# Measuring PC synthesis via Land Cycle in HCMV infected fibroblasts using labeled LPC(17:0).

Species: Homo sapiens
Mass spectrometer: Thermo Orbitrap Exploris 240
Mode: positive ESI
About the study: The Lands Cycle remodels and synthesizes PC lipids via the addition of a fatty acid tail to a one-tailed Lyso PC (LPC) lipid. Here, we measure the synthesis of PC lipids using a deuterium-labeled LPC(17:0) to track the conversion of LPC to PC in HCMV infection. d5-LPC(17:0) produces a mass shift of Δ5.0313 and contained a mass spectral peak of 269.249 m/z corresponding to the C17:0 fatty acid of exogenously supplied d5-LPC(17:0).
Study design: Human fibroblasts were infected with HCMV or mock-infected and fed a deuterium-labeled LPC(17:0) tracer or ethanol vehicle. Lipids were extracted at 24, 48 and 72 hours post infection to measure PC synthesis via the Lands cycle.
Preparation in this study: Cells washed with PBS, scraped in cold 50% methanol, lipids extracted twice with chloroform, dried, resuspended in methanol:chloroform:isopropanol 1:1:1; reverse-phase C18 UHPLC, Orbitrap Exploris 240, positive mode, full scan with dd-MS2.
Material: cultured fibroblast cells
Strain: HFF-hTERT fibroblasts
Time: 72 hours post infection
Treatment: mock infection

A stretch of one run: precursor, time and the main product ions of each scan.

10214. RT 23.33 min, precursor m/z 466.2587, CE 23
58.4519 48
59.4821 54
61.5496 50
63.1916 46
93.5236 48
106.8971 44
113.7103 54
118.7868 53
201.2702 53
202.0895 100
319.2340 54

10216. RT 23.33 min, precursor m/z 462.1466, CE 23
95.9287 92
201.0277 96
382.8075 94
417.4844 100
437.8471 85

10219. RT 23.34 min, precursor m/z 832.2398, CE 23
97.9369 8
121.8869 8
154.1038 7
194.1592 10
202.0896 15
221.0846 13
239.0948 19
262.3171 7
281.0518 13
295.1052 8
299.0630 25
355.0699 100
386.6770 8
415.0366 10
489.0560 11
516.1484 8
712.4485 9

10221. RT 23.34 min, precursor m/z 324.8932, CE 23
54.5156 79
61.8479 80
62.0352 87
63.2542 81
68.1485 95
68.5036 77
85.7454 100
101.7722 86
102.7448 86
103.3132 79
111.2208 74
145.3835 84
228.9689 97
297.6385 79

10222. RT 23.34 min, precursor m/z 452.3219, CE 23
60.0432 89
139.9804 89
219.8735 100
390.4466 98

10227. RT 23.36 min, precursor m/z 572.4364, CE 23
140.1606 58
202.0895 100
230.1650 57
291.2237 61
298.7507 61

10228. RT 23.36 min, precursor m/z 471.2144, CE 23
76.9150 20
168.1412 22
370.3476 22
471.2161 100

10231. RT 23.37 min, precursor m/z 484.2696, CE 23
56.9599 38
59.0868 40
151.8369 35
171.0362 39
197.8764 35
349.2377 38
390.3109 43
406.7199 44
484.2746 100

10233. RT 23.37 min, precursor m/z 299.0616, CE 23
129.1427 77
140.1255 72
225.1280 100
299.0606 85

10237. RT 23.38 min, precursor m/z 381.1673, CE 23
291.8932 5
307.2628 7
359.4152 5
381.1672 100

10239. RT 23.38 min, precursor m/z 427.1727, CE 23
77.9403 13
103.0679 16
228.9703 56
385.9155 15
427.1724 100

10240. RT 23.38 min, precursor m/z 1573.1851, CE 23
202.0893 100
221.4406 72
237.2092 70
240.0279 70
569.1588 69
614.2327 75
790.5886 69

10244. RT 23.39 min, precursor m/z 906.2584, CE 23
147.0510 30
162.8938 29
332.7975 37
351.7674 33
355.0697 63
388.8967 31
429.0892 100
435.2084 34
450.0140 33
571.7442 32

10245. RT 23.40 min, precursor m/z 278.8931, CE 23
57.9534 19
109.9619 19
228.9663 100

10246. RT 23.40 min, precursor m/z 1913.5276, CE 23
169.9575 97
201.6885 88
520.6523 94
694.5610 96
705.0800 100
724.6290 97
815.9902 94

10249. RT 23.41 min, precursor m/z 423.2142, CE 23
193.9838 5
201.9675 5
253.2563 6
423.2139 100

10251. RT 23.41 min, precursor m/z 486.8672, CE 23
55.0045 63
202.0895 100
208.1007 57
228.9728 59
330.8456 63

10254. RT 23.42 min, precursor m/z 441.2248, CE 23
63.0051 3
72.0548 3
85.9293 3
143.9465 3
146.0401 3
202.0778 20
247.8493 3
340.7362 4
345.4062 3
360.3773 3
417.4940 3
441.2245 100

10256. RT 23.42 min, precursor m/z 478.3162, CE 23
62.0377 25
85.0024 21
112.9647 24
121.0199 20
193.0108 24
202.0781 100
228.9699 28
256.0420 22
262.1790 19
303.0424 24
351.1201 23

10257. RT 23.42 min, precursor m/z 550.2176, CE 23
114.9194 13
202.0779 100
233.7379 16
283.8331 14
440.0632 15
531.9019 14

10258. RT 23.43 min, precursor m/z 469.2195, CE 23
50.0114 17
78.0395 19
84.0310 23
202.0775 100
230.8052 18
260.8817 19
429.0571 19
469.2210 78

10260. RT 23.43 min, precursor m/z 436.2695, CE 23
58.3207 17
66.0684 16
77.0578 19
119.6716 17
121.5193 15
202.0777 100
259.6554 17

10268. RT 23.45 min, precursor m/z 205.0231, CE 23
63.9429 13
88.9784 17
183.9085 13
202.0778 79
205.0234 100

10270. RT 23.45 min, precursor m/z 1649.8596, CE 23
169.5488 21
202.0781 100
202.7142 22
329.4783 22
471.1161 22
491.3585 19
544.9527 20
551.7656 21
626.9755 18
659.7145 23

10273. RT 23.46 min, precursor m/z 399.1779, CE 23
66.9159 2
67.9764 2
175.1193 3
262.3112 2
270.1791 2
327.2404 2
374.2845 2
399.1774 100

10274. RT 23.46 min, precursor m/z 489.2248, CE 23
201.2544 5
320.1193 5
345.7063 6
418.2286 6
489.2244 100

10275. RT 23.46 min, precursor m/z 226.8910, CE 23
59.9824 61
67.0033 62
79.9574 62
84.0115 65
84.0324 69
92.8976 73
135.0800 69
226.8911 100

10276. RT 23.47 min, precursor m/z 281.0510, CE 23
63.0300 33
64.0422 32
72.9299 31
115.0427 36
281.0505 100

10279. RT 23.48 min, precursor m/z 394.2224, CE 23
84.8996 82
138.9874 91
249.1160 100

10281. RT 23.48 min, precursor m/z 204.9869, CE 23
185.9227 13
204.9871 100

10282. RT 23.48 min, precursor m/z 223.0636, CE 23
57.9792 23
67.9756 23
121.1045 23
187.9773 24
223.0633 100

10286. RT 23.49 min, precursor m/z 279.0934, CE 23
50.5441 5
51.6357 7
73.3985 6
77.4578 6
87.6430 5
121.8556 6
154.6749 5
279.0933 100

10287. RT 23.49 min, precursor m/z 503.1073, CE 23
95.0113 31
149.0451 33
212.8436 32
281.0500 29
299.0618 100
300.1680 37
415.0375 70
423.0787 28
436.8815 28

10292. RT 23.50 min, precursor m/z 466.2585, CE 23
63.7089 57
75.6855 56
78.8871 60
85.1982 60
90.6858 55
94.6783 68
109.2909 70
145.2868 58
151.6839 53
202.0895 100
232.3694 56

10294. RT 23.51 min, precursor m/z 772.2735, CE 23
80.9479 71
82.9449 69
107.9668 88
202.0894 100
205.8362 80
221.0841 97
242.8299 59
271.8997 61
386.1662 57
442.3153 60
624.3618 62

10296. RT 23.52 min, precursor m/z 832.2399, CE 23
118.1514 7
167.0561 12
177.9510 7
191.8940 7
202.0894 12
239.0953 17
281.0508 12
299.0620 17
354.0947 7
355.0698 100
359.0296 7
415.0369 12
429.0876 18
437.8159 7
795.1268 8

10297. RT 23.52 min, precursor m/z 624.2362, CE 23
76.0830 89
191.1258 92
192.9691 94
256.2964 100
277.9407 80
277.9652 93
289.2226 92
324.8661 96
588.7867 98

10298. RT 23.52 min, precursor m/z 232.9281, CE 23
89.1129 73
114.0945 83
118.1440 78
144.8947 74
214.9172 68
228.9697 100
232.9295 99

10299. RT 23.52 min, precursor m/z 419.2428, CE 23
60.9585 41
62.0372 38
88.0316 54
90.1045 37
228.9621 100
228.9755 46
350.8914 41
387.8864 46

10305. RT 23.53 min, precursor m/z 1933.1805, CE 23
187.7962 23
202.0894 30
228.9708 100
297.2950 26
380.5960 24
392.8035 23
1175.7133 23
1485.7148 22

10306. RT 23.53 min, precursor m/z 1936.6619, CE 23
156.2859 73
203.3650 74
233.6192 90
393.7068 82
465.6621 75
573.7606 76
595.4101 78
743.8295 89
986.9834 95
1133.3494 100
1237.6338 85
1580.2179 82
1729.8882 90

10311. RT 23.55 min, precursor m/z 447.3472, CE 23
67.9396 84
169.9131 100
242.1600 92
359.4184 82

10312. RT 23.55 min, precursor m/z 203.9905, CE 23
85.9935 23
88.9783 31
183.8843 21
203.9912 100

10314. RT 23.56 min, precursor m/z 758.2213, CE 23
80.9477 7
91.8577 6
100.0837 6
106.1189 5
112.0397 6
149.0450 14
154.0644 6
167.0555 7
202.0895 11
214.7738 6
221.0844 20
225.0434 13
239.0951 23
281.0506 47
299.0615 100
326.8077 6
341.0197 11
350.1632 6
355.0698 46
359.0284 40
415.0363 45
429.0881 64
503.1073 50
724.9940 7
758.2220 8

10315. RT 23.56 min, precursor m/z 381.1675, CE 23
88.9783 6
120.1355 6
202.0659 11
228.9652 6
323.7717 6
381.1670 100

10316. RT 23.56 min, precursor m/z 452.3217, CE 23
62.6792 88
68.8330 89
75.3804 86
78.4240 77
111.4143 80
114.6917 91
125.0243 92
222.2993 73
346.2568 100
387.3365 85

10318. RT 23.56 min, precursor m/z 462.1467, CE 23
52.0515 85
58.9009 83
163.8515 95
222.1382 81
324.7037 93
349.8388 100
360.9447 85

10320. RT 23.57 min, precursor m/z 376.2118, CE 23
53.8967 37
64.9371 35
215.0049 39
228.9600 100
274.8590 39

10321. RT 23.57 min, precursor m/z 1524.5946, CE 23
155.0751 74
169.2893 72
194.4998 97
216.8444 87
739.1170 92
739.2217 100

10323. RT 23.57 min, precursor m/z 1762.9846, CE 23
169.1467 91
214.0136 100
215.9850 99
226.3795 95
228.9644 98
239.7625 81
326.6714 92
327.3792 88
542.5666 96
547.5422 88
1525.2129 94

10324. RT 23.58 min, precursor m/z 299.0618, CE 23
64.8957 35
67.0494 35
95.1161 36
202.0659 77
225.1272 100
274.2993 37
